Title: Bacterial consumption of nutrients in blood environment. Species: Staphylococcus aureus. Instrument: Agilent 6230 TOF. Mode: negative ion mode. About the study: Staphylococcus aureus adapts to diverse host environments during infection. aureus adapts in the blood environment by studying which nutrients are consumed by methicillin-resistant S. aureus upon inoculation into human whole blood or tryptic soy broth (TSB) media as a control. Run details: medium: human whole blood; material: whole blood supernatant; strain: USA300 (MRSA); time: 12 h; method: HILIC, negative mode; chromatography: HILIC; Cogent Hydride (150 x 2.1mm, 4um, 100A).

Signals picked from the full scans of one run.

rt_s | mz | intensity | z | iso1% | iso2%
1135 | 424.887 | 7.4e3 | - | - | -
1135 | 222.949 | 5.8e3 | - | - | -
1136 | 522.833 | 8.4e3 | - | - | -
1136 | 113.596 | 6.3e3 | - | - | -
1137 | 211.958 | 9.3e3 | - | - | -
1137 | 284.943 | 8.1e3 | - | - | -
1137 | 452.857 | 7.0e3 | - | - | -
1138 | 236.944 | 6.8e3 | - | - | -
1139 | 362.881 | 1.5e4 | - | - | -
1139 | 505.879 | 6.3e3 | - | - | -
1140 | 90.131 | 1.5e4 | - | - | -
1140 | 502.844 | 6.3e3 | - | - | -
1141 | 258.922 | 8.6e3 | - | - | -
1141 | 195.935 | 6.5e3 | - | - | -
1142 | 312.907 | 7.8e3 | - | - | -
1142 | 175.964 | 7.8e3 | - | - | -
1142 | 590.804 | 6.4e3 | - | - | -
1143 | 466.874 | 7.7e3 | - | - | -
1143 | 252.933 | 6.6e3 | - | - | -
1144 | 490.877 | 8.8e3 | - | - | -
1144 | 354.915 | 6.9e3 | - | - | -
1144 | 524.828 | 6.6e3 | - | - | -
1145 | 438.880 | 1.0e4 | - | - | -
1146 | 454.861 | 7.6e3 | - | - | -
1146 | 396.904 | 7.0e3 | - | - | -
1147 | 196.950 | 1.1e4 | - | - | -
1147 | 414.886 | 9.1e3 | - | - | -
1147 | 444.887 | 8.2e3 | - | - | -
1147 | 276.924 | 7.5e3 | - | - | -
1147 | 534.855 | 6.7e3 | - | - | -
1147 | 246.940 | 5.8e3 | - | - | -
1148 | 217.018 | 5.9e3 | - | - | -
1149 | 116.955 | 6.7e3 | - | - | -
1150 | 281.006 | 1.1e4 | - | - | -
1150 | 550.864 | 9.9e3 | - | - | -
1150 | 500.852 | 6.8e3 | - | - | -
1152 | 90.135 | 1.5e4 | - | - | -
1152 | 216.935 | 1.4e4 | - | - | -
1152 | 289.942 | 9.5e3 | - | - | -
1152 | 456.881 | 7.0e3 | - | - | -
